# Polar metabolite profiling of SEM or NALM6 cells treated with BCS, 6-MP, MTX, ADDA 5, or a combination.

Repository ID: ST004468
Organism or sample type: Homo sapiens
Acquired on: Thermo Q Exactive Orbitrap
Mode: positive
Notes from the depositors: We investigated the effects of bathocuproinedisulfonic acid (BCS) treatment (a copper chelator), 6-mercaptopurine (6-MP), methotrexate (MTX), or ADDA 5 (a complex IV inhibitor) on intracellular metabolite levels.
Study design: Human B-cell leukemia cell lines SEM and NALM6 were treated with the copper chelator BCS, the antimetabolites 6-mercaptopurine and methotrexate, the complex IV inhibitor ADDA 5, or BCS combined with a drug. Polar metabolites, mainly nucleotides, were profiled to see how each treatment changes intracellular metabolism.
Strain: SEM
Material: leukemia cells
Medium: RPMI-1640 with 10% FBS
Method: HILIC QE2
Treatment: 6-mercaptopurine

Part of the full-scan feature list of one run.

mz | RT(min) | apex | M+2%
128.948 | 18.66 | 3.4e6 | -
236.922 | 18.69 | 1.8e6 | -
168.946 | 18.74 | 3.8e7 | -
654.828 | 18.74 | 5.5e6 | -
632.846 | 18.74 | 3.2e6 | 7
738.811 | 18.74 | 3.1e6 | -
782.774 | 18.74 | 3.1e6 | -
822.793 | 18.74 | 3.0e6 | -
354.895 | 18.74 | 2.5e6 | -
760.791 | 18.74 | 2.4e6 | -
928.758 | 18.74 | 1.9e6 | -
274.910 | 18.76 | 1.5e8 | -
318.900 | 18.76 | 1.2e7 | -
614.810 | 18.76 | 6.4e6 | -
636.792 | 18.76 | 6.3e6 | -
570.846 | 18.76 | 6.0e6 | -
676.809 | 18.76 | 5.4e6 | 5
276.914 | 18.76 | 2.2e6 | -
466.841 | 18.76 | 1.9e6 | -
990.758 | 18.76 | 1.8e6 | -
526.883 | 18.76 | 1.7e6 | -
742.756 | 18.76 | 1.6e6 | -
128.953 | 18.78 | 4.9e8 | -
234.918 | 18.78 | 1.4e8 | -
340.881 | 18.78 | 1.0e8 | 2
380.874 | 18.78 | 6.1e7 | -
446.846 | 18.78 | 4.4e7 | 2
486.838 | 18.78 | 2.5e7 | -
424.864 | 18.78 | 1.2e7 | 3
658.774 | 18.78 | 8.8e6 | 4
208.938 | 18.78 | 7.5e6 | -
530.829 | 18.78 | 7.2e6 | -
314.902 | 18.78 | 6.7e6 | -
486.864 | 18.78 | 5.7e6 | -
296.918 | 18.78 | 5.6e6 | -
698.791 | 18.78 | 4.4e6 | 7
464.882 | 18.78 | 4.2e6 | -
720.774 | 18.78 | 3.2e6 | -
698.765 | 18.78 | 3.1e6 | 14
804.758 | 18.78 | 2.1e6 | -
968.775 | 18.78 | 1.8e6 | -
665.819 | 18.78 | 1.6e6 | -
552.811 | 18.81 | 2.1e7 | 3
592.803 | 18.81 | 9.2e6 | 10
592.828 | 18.81 | 6.6e6 | -
420.866 | 18.81 | 3.5e6 | -
634.819 | 18.81 | 1.7e6 | -
508.847 | 18.83 | 7.8e6 | -
128.949 | 18.83 | 3.7e6 | -
275.913 | 18.83 | 3.7e6 | -
764.737 | 18.83 | 3.4e6 | -
906.775 | 18.83 | 2.9e6 | -
541.819 | 18.83 | 1.8e6 | -
581.837 | 18.83 | 1.6e6 | -
402.882 | 18.86 | 1.0e7 | -
130.958 | 18.86 | 3.5e6 | -
252.928 | 18.86 | 3.5e6 | -
716.828 | 18.86 | 3.3e6 | -
548.865 | 18.86 | 3.1e6 | -
358.892 | 18.86 | 2.3e6 | -
381.877 | 18.86 | 2.2e6 | -
884.793 | 18.86 | 2.1e6 | -
800.811 | 18.86 | 2.1e6 | -
499.827 | 18.86 | 1.9e6 | -
128.957 | 18.88 | 2.8e6 | -
128.960 | 18.91 | 1.9e6 | -
128.949 | 18.93 | 2.9e6 | -
149.023 | 19.00 | 1.7e6 | -
130.958 | 19.08 | 2.4e6 | -
171.149 | 19.22 | 2.6e6 | -
250.892 | 19.32 | 3.1e6 | 7
290.884 | 19.32 | 2.6e6 | 7
144.927 | 19.35 | 1.7e7 | 6
162.900 | 19.40 | 1.9e6 | -
266.865 | 19.42 | 1.9e6 | 16
160.901 | 19.50 | 1.5e7 | 15
282.839 | 19.50 | 1.7e6 | 23
94.930 | 19.58 | 3.8e6 | -
176.875 | 19.63 | 1.2e7 | 22
171.149 | 19.70 | 2.5e6 | -
